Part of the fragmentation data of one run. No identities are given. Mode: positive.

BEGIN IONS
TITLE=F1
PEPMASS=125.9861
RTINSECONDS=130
84.9592 100
102.9645 12
107.0852 8
108.0152 15
108.1378 5
111.0349 12
117.9783 9
END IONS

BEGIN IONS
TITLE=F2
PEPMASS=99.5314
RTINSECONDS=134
76.9986 10
79.0197 16
87.0062 47
88.0038 9
96.0097 100
END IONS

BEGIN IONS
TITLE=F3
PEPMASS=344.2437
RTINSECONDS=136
123.1186 14
130.1197 31
159.0100 6
172.1032 7
206.0334 9
234.0229 8
254.9888 7
266.2538 6
299.0818 6
344.2421 100
END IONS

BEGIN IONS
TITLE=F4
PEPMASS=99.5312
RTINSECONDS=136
85.9983 25
87.0055 100
96.0095 77
98.0079 22
END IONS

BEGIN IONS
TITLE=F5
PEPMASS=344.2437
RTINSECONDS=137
123.1190 15
130.1242 25
163.0256 9
251.9625 9
261.9442 10
266.1792 9
290.3340 9
305.2359 9
328.0924 10
344.2438 100
END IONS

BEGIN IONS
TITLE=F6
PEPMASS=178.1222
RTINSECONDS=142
91.0524 3
101.0035 17
116.9355 7
119.0453 11
140.9972 6
149.9339 9
155.9094 7
161.0591 7
168.0366 9
178.1238 100
END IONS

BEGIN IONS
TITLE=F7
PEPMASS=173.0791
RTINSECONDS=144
79.0195 6
103.9488 8
131.0268 8
131.9288 10
132.0020 27
133.9274 6
150.0145 26
163.0377 7
167.9554 8
173.0782 100
END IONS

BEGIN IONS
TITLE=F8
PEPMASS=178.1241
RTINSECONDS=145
91.0527 10
101.0006 20
103.0422 9
119.0462 23
130.9998 11
137.9629 14
153.9414 10
159.0035 10
175.0205 13
178.1219 100
END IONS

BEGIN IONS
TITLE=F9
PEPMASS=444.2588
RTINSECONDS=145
159.0670 18
216.1227 44
230.1032 14
230.1404 18
231.1405 17
242.1461 14
262.0027 17
337.2765 14
441.7080 13
444.2549 100
END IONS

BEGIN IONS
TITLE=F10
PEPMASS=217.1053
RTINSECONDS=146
131.0002 5
142.0889 5
150.0138 4
176.9739 7
185.9864 4
193.0012 4
202.1046 5
204.0154 4
212.9670 4
217.1049 100
END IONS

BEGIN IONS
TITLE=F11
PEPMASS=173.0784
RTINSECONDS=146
84.0748 7
90.9018 6
124.0333 6
131.9296 14
143.9963 6
149.9417 19
149.9883 5
150.0140 9
155.1023 6
173.0787 100
END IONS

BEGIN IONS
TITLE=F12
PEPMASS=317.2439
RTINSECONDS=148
116.0723 18
128.0688 15
128.8342 7
163.1130 6
188.0891 13
254.2131 19
299.2338 19
300.2282 20
315.2455 5
317.2426 100
END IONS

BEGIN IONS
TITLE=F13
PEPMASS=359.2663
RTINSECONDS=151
114.0997 7
128.0704 11
133.9663 7
147.0041 7
158.0936 14
187.9878 9
238.1229 9
254.2249 7
320.9096 7
359.2659 100
END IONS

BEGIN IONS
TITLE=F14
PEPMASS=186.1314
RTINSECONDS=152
78.0695 15
117.9808 19
127.0975 14
128.9514 15
135.0084 10
156.0637 11
163.1169 100
163.9392 13
181.1281 20
186.1306 17
END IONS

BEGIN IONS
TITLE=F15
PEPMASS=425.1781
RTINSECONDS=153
132.0091 15
146.0294 14
153.9956 14
192.0304 46
263.2511 15
285.9241 15
297.0690 17
312.8924 12
356.9222 15
425.1765 100
END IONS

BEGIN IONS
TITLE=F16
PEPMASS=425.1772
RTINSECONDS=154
192.0346 25
210.8885 16
237.1217 15
237.9894 17
271.1002 14
272.1954 21
273.1820 16
389.2690 17
418.0653 20
425.1813 100
END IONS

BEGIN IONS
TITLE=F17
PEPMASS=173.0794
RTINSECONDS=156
88.0139 10
96.0145 11
130.0628 11
131.9302 22
132.0021 20
149.9412 24
150.0130 31
150.9742 14
161.0836 13
173.0776 100
END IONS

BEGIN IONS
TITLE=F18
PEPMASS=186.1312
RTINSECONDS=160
75.0276 20
100.0740 9
127.0942 12
127.9741 10
145.1067 29
159.0053 11
163.1153 100
164.1156 23
181.1268 15
186.1319 89
END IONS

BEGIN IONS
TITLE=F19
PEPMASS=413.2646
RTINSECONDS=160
99.9888 4
142.0874 22
170.8561 3
248.9176 4
254.2126 73
255.2120 11
279.9633 3
354.8482 3
411.2166 4
413.2650 100
END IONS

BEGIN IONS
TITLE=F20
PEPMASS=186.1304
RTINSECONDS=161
143.9966 6
145.0987 8
163.1146 100
164.1195 9
178.0119 7
181.1260 13
181.9467 13
183.0923 10
183.1274 8
186.1322 49
END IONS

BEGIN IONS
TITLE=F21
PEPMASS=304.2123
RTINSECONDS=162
86.0620 4
114.0551 3
132.0664 28
146.0822 14
156.0666 3
174.0757 11
192.0873 32
193.0907 2
258.2066 3
304.2111 100
END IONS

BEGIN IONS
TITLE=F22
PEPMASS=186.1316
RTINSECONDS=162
84.9608 11
127.0920 14
129.9515 6
145.1022 20
163.1159 100
164.0974 6
179.9796 13
181.1008 6
181.1276 26
186.1325 52
END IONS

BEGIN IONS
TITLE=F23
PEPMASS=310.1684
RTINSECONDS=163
120.0122 3
138.0216 100
139.0264 9
140.0196 7
198.0443 53
199.0464 6
310.1681 96
END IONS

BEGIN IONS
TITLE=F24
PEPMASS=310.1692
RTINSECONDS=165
137.9928 5
138.0218 100
140.0169 10
154.0023 4
180.0392 4
198.0452 72
219.7458 4
234.1746 4
274.0922 5
310.1659 65
END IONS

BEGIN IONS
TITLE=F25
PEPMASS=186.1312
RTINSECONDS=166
127.0962 44
128.0712 13
142.0871 15
145.0988 20
159.0105 10
163.1158 100
164.1178 19
172.9968 10
181.1278 22
186.1294 74
END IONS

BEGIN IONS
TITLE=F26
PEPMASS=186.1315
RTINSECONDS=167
99.0610 7
142.0855 10
145.1047 24
146.1018 9
161.0980 7
163.1154 100
164.1205 19
172.0548 7
181.1245 25
186.1305 43
END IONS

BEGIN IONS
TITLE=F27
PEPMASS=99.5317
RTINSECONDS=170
87.0047 74
87.5025 32
90.9510 51
96.0131 100
96.5152 42
97.5098 33
END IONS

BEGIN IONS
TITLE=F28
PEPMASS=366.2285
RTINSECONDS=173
165.0482 14
208.0972 33
240.9866 13
254.0910 18
281.0641 13
288.9273 13
320.2241 16
323.1120 19
343.1215 18
366.2318 100
END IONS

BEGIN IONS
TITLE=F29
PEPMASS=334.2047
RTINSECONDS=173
88.0399 8
128.0690 6
133.0300 6
162.0591 16
163.0617 2
176.0734 18
222.0792 26
240.1957 2
288.2032 2
334.2060 100
END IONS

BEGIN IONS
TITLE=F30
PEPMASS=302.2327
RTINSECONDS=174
128.0684 21
144.1023 66
158.0390 10
190.1098 57
212.9186 8
256.1926 8
256.2235 10
258.0012 9
300.2189 36
302.2372 100
END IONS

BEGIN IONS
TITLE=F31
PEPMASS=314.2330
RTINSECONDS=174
84.9564 7
97.0636 9
136.9780 7
142.0875 41
156.1000 17
255.9948 9
268.2227 8
278.0025 12
312.3187 8
314.2351 100
END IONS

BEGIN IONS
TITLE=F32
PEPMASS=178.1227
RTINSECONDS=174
101.0047 15
112.9891 6
149.0098 19
150.0154 7
167.0232 11
178.1238 100
END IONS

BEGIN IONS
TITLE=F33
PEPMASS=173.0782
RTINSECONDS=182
90.9042 6
125.9661 5
130.0775 7
131.9321 24
132.0038 22
132.8885 10
144.0029 15
150.0157 46
173.0797 100
END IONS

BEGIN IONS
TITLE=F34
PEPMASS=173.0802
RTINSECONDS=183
128.9860 7
130.0628 12
132.0059 9
140.0344 10
149.9398 28
149.9643 6
150.0132 32
150.0968 8
168.0338 6
173.0781 100
END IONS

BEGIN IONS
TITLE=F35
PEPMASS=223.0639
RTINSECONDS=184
149.0101 16
153.0247 19
159.9703 40
165.0084 16
183.0849 17
199.9650 17
207.0284 44
209.0100 33
216.9719 23
223.0664 100
END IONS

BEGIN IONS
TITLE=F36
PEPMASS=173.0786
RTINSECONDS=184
78.9835 9
131.9845 11
132.0028 22
139.0144 11
150.0147 54
151.9407 9
157.0152 7
161.0032 12
166.9808 12
173.0798 100
END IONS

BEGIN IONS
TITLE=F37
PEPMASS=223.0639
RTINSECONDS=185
91.0547 17
149.0239 43
156.9758 19
157.9735 22
159.9709 63
175.9809 26
181.9995 22
182.9620 30
207.0348 29
223.0644 100
END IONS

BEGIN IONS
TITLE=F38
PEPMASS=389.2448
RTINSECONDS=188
86.0169 16
132.0602 14
132.0769 23
155.0407 13
167.0401 16
341.4129 17
343.2432 17
348.9575 13
351.1606 14
389.2470 100
END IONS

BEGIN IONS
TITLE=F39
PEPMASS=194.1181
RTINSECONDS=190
87.0441 9
135.0485 22
136.0488 8
165.0230 7
170.9548 15
171.9725 7
172.9637 9
173.0025 9
177.1111 8
194.1191 100
END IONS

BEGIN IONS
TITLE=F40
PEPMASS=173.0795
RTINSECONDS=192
124.9646 7
131.9299 21
137.0196 14
149.0083 8
149.0224 8
149.9436 13
150.0147 33
155.0712 8
167.9520 29
173.0783 100
END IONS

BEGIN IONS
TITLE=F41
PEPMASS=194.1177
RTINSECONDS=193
97.9969 14
128.0010 9
133.0879 12
152.9483 8
154.9779 11
177.1135 10
179.9758 17
188.0377 9
188.9799 9
194.1191 100
END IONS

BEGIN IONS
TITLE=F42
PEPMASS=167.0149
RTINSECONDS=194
84.9589 100
102.9732 12
125.9662 10
125.9886 39
131.0002 11
131.0335 15
149.0100 9
153.0670 16
158.0210 13
162.0145 15
END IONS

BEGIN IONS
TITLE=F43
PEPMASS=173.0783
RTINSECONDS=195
133.0060 11
140.0538 14
149.9033 17
149.9400 31
150.0144 28
150.0468 13
154.9731 13
161.0074 11
171.0819 14
173.0809 100
END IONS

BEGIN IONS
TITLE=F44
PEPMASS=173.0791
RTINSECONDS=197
131.0230 10
131.9295 14
132.9422 7
149.9417 21
150.0124 13
155.8907 7
160.0579 9
167.9520 11
171.0978 9
173.0774 100
END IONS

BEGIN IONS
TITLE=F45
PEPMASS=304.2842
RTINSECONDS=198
101.0240 6
122.0677 6
122.0809 13
161.0346 6
224.9331 6
239.9800 6
256.2647 8
261.0522 8
262.9967 7
304.2866 100
END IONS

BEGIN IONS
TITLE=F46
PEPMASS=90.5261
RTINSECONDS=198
79.0186 34
87.0034 31
88.0230 100
END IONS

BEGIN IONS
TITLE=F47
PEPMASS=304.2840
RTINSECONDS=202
83.0905 2
118.0826 2
122.0805 4
123.0856 2
219.1821 3
245.9856 2
256.2621 23
257.3024 2
263.9019 2
304.2859 100
END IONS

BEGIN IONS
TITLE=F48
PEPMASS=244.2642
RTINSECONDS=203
138.0264 10
154.0130 9
162.9777 6
185.0314 12
192.9163 4
204.1067 7
216.1227 4
226.2517 7
240.0195 4
244.2653 100
END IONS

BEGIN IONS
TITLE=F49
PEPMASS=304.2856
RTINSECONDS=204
104.0717 1
118.0861 3
122.0792 1
243.0232 1
256.2646 14
257.2693 2
286.2731 1
300.1449 1
302.2710 1
304.2860 100
END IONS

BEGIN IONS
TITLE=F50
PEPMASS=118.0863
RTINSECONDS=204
95.5098 11
96.5127 12
105.5007 15
118.0886 100
END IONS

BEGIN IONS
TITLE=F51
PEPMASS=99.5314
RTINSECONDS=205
87.0042 100
90.9472 22
96.0087 36
97.0260 20
END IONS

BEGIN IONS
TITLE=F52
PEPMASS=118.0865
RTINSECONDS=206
116.0038 7
118.0870 100
END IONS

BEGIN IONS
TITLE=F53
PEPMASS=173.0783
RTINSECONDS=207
120.9550 8
130.0619 9
131.9266 11
132.0062 8
149.8908 7
149.9400 24
150.0145 17
151.9338 11
153.9578 8
173.0778 100
END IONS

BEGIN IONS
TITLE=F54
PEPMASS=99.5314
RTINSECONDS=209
87.0065 100
90.9488 60
96.0067 61
98.0085 46
END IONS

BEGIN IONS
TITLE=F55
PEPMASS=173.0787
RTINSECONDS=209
85.0546 10
90.9071 13
131.9305 12
133.9300 9
149.9389 12
150.0154 26
155.0880 8
160.0074 9
167.9534 13
173.0767 100
END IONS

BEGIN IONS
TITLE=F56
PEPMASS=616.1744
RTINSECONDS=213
115.9625 11
397.4283 14
420.7479 10
484.1431 9
498.1517 25
507.4980 10
557.1641 38
558.1688 42
614.1691 13
616.1770 100
END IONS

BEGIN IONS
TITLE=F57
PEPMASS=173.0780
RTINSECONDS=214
117.0664 8
131.9288 15
132.0041 8
133.9142 6
149.9422 21
150.0139 21
157.0112 8
157.9916 8
171.0008 6
173.0784 100
END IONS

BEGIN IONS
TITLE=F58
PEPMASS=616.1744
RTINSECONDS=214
138.0713 6
410.4760 8
430.0491 7
442.2811 6
498.1536 17
499.1510 7
500.1598 6
557.1622 47
558.1664 17
616.1763 100
END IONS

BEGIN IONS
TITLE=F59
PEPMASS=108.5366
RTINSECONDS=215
76.9985 87
86.0078 74
96.0065 100
99.9487 77
END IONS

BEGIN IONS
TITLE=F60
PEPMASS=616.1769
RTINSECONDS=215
275.9588 7
468.0965 8
475.3757 7
492.3908 7
497.1392 13
498.1403 29
543.1492 10
557.1646 32
614.1760 22
616.1755 100
END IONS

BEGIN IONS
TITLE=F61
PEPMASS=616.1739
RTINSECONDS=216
437.2030 18
472.9983 10
498.1535 15
528.8777 8
549.8216 7
557.1589 45
558.1663 29
558.2297 8
614.1873 28
616.1772 100
END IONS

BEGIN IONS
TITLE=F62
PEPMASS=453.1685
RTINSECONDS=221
152.9955 10
161.0927 9
213.0333 8
218.0171 9
253.1784 9
260.9044 8
349.0576 10
373.2789 9
385.0678 13
453.1686 100
END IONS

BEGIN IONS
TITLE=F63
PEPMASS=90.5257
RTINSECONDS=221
78.0012 8
79.0158 21
87.0069 34
88.0225 100
END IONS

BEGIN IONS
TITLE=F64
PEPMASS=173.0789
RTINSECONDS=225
99.0044 8
108.9849 10
123.0951 7
131.0261 11
131.9995 11
150.0130 24
151.0467 9
153.9440 8
169.9483 8
173.0802 100
END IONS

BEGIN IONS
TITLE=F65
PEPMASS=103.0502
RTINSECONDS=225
79.0188 42
88.0243 100
89.0249 5
89.1240 5
92.0463 4
97.0288 63
100.0322 3
103.0526 5
END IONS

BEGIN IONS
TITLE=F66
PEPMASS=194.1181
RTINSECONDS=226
107.0450 13
107.0744 11
115.9722 14
133.0625 9
134.9978 13
135.0442 21
136.9529 12
167.0150 11
192.0136 18
194.1205 100
END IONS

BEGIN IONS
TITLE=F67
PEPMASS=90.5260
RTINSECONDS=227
79.0187 26
87.0059 16
88.0233 100
END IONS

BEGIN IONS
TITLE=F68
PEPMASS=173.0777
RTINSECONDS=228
90.9047 7
122.0194 7
131.9292 15
132.0038 21
132.9510 8
148.9751 7
150.0129 29
151.9389 6
167.9506 7
173.0779 100
END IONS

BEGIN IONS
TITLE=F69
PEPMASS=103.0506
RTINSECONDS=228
79.0183 66
80.0226 3
88.0237 100
97.0299 60
98.0297 4
100.0347 9
103.0500 3
END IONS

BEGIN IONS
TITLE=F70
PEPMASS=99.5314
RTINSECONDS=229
87.0028 100
88.0077 38
96.0093 97
97.0054 41
98.0135 56
END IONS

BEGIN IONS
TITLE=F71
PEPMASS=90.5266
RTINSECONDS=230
79.0187 34
87.0049 52
87.9878 9
88.0239 100
88.0792 8
END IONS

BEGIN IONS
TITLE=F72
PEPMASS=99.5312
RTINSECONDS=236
77.9978 23
87.0021 100
89.0144 21
96.0109 40
97.0284 34
END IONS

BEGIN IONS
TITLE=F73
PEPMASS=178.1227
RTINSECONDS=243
121.9450 10
142.9855 4
162.0107 11
178.1217 100
END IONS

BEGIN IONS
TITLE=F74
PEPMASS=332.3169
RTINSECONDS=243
153.8968 3
158.0904 4
202.9991 5
279.0958 4
284.2970 16
285.2977 6
311.9201 4
314.3105 6
322.2285 4
332.3182 100
END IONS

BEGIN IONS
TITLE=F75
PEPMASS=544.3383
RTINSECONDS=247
120.0815 8
124.9985 24
184.0761 100
360.4074 8
442.4679 8
475.0670 13
498.4877 24
498.9985 9
507.5005 25
544.3453 62
END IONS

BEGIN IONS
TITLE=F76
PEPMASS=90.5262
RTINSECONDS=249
77.9996 9
78.9917 5
79.0190 40
87.0035 30
88.0243 100
88.0746 3
END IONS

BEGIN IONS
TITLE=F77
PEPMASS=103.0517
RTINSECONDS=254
79.0188 31
88.0234 100
97.0282 38
103.0498 4
END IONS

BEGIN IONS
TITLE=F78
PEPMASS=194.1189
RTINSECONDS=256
89.0581 19
118.9967 10
131.0025 14
135.0046 17
135.0424 17
149.9398 9
165.0090 19
166.0314 11
172.9832 14
194.1190 100
END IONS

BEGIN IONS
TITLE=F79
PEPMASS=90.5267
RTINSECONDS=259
78.9817 11
79.0180 44
87.0055 57
87.9295 4
88.0223 100
END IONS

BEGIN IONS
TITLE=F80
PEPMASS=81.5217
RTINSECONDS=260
78.9642 13
79.0015 19
79.0180 100
79.0908 13
END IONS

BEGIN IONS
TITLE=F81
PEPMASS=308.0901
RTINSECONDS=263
89.0621 7
222.9792 10
241.9736 9
265.9622 11
267.0657 15
285.0735 100
286.0760 17
287.0706 10
303.0813 59
308.0877 14
END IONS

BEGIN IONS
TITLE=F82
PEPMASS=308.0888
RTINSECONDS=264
86.0964 8
137.0096 8
239.1271 8
252.9567 9
256.0762 8
285.0713 100
286.0726 17
287.9856 8
304.0872 9
304.9633 9
END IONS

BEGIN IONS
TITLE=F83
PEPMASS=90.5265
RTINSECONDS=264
79.0200 63
87.0043 54
88.0229 100
90.5261 18
END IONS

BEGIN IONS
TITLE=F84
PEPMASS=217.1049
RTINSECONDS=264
116.9626 5
140.0106 7
149.0425 7
151.9375 12
186.1137 8
192.9621 4
194.9852 15
195.0250 8
213.9966 7
217.1057 100
END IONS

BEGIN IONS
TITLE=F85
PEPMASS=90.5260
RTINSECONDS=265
79.0183 64
87.0030 21
88.0231 100
END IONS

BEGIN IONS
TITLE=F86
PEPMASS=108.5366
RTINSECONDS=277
86.0064 100
90.9461 24
95.0111 24
96.0090 17
END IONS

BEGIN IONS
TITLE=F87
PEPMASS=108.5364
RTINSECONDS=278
77.9987 60
86.0056 47
87.0056 100
96.0099 60
96.0275 47
105.0309 70
END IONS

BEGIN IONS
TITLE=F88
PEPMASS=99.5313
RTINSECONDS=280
77.9986 18
79.0160 13
87.0050 93
88.9839 9
89.0334 8
96.0093 100
END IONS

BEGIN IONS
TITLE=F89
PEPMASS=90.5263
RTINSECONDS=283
77.9958 6
79.0195 28
87.0040 22
88.0232 100
88.0584 4
89.0068 8
END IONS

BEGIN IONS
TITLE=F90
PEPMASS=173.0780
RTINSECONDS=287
102.9682 5
129.0232 5
131.0260 6
131.9078 7
131.9341 10
132.0068 7
149.9416 24
150.0133 36
166.0165 7
173.0778 100
END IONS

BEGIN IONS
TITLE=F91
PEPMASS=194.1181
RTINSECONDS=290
74.9338 6
131.9526 9
135.0426 23
141.0153 7
175.0965 6
184.1125 11
185.0470 11
194.1191 100
END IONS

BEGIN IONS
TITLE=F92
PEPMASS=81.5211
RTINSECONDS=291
78.9614 18
79.0192 100
END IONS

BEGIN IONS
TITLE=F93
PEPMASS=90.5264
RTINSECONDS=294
79.0182 28
79.0999 8
87.0033 45
87.0573 11
88.0237 100
END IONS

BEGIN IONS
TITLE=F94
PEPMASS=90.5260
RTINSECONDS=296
79.0176 64
87.0020 14
87.9964 16
88.0233 100
88.0716 16
END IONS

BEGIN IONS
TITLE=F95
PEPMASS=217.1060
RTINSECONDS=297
82.9473 6
149.0158 5
168.9026 6
176.9694 10
177.0131 5
193.9891 7
194.9809 7
195.0422 5
204.0497 5
217.1046 100
END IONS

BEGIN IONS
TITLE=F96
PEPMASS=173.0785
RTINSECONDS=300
114.0893 11
115.0508 10
125.9609 13
131.9278 8
146.0724 14
149.9439 12
150.0160 22
151.0198 11
167.9536 23
173.0785 100
END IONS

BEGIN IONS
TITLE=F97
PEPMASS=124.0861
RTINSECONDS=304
84.0417 6
90.0190 12
98.0242 11
100.0285 17
107.0602 5
110.0308 7
112.0381 13
113.9586 10
114.0156 12
124.0888 100
END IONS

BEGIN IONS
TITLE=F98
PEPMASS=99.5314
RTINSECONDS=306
87.0047 100
90.9482 15
96.0113 39
END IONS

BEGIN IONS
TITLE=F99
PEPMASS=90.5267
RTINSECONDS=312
79.0176 62
87.0044 57
88.0036 15
88.0232 100
END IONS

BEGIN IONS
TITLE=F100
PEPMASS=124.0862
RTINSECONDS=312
91.0277 5
100.0318 16
113.9650 6
124.0866 100
END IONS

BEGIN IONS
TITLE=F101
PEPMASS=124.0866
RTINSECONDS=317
79.0546 6
105.0334 11
113.9617 22
115.9622 6
124.0878 100
END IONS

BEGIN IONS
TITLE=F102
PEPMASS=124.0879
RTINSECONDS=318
79.0533 7
97.0341 16
109.0418 9
113.0217 5
115.9662 5
124.0874 100
END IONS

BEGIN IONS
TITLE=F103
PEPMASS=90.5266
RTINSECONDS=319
79.0030 10
79.0172 52
82.0138 8
84.9473 6
87.0058 25
88.0239 100
END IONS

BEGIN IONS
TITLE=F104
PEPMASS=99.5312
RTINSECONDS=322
83.0002 81
88.0228 72
97.0323 100
END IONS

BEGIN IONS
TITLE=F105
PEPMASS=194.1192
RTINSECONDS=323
97.9902 10
134.8900 10
135.0416 30
157.0102 13
167.9510 7
168.9470 9
178.0563 14
179.9996 12
183.0193 11
194.1178 100
END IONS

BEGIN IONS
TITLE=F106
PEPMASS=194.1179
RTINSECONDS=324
95.0592 8
119.0054 11
135.0431 32
159.0114 7
164.9899 15
172.9826 8
176.9797 11
182.0620 11
194.1191 100
END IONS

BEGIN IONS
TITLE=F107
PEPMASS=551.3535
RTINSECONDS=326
104.1069 10
179.0127 8
235.9140 9
426.8452 9
447.0507 10
484.3356 9
527.0000 22
527.9678 9
548.5215 9
551.3558 100
END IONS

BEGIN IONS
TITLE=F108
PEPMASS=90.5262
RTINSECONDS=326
79.0194 52
79.0686 10
82.9978 10
87.0054 20
88.0232 100
88.1067 16
END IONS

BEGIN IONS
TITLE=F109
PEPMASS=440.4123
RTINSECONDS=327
89.0586 6
140.9859 8
283.2672 26
300.2891 15
311.6625 7
315.1755 7
340.3208 46
341.3213 7
361.9181 6
440.4122 100
END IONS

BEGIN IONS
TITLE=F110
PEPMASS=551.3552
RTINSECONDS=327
188.9170 6
219.9494 7
395.9111 8
442.2166 6
454.0663 7
465.2517 10
471.0799 8
491.9662 6
537.5052 7
551.3546 100
END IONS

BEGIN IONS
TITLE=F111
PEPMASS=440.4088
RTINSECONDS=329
85.0657 5
125.9895 4
172.9615 4
269.0342 4
283.2623 28
315.1798 5
340.2834 5
340.3199 29
341.3227 10
440.4131 100
END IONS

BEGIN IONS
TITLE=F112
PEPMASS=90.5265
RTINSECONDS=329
79.0185 91
87.0037 23
88.0227 100
END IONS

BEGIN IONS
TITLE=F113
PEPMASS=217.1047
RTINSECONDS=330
126.9715 9
128.0667 7
133.9309 8
153.0237 15
162.0186 8
166.0018 8
176.9550 9
194.9863 9
195.0238 14
217.1044 100
END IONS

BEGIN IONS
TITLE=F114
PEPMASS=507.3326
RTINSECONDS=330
156.0694 7
196.9013 6
334.9490 6
335.1401 6
422.9210 7
425.5017 8
446.8511 6
491.9776 7
505.2927 6
507.3281 100
END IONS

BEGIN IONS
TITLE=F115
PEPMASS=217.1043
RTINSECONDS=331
74.9321 6
82.9792 5
123.0389 6
133.9677 6
151.9430 8
174.9911 8
177.0774 5
194.9654 15
205.0538 9
217.1048 100
END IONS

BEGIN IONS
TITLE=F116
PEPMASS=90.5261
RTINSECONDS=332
79.0195 28
87.0040 27
88.0236 100
89.0251 5
END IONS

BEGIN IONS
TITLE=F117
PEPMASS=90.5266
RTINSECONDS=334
77.9998 10
79.0166 12
87.0059 44
88.0231 100
89.0231 9
END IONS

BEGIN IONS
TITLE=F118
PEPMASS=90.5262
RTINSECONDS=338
79.0180 51
86.9790 5
87.0026 12
88.0234 100
END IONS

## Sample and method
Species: Mus musculus
MS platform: Bruker impact HD (Q-TOF)
Time: embryonic day 15.5
Dataset: Maternal and fetal metabolites during MIA (mosue) E15.5
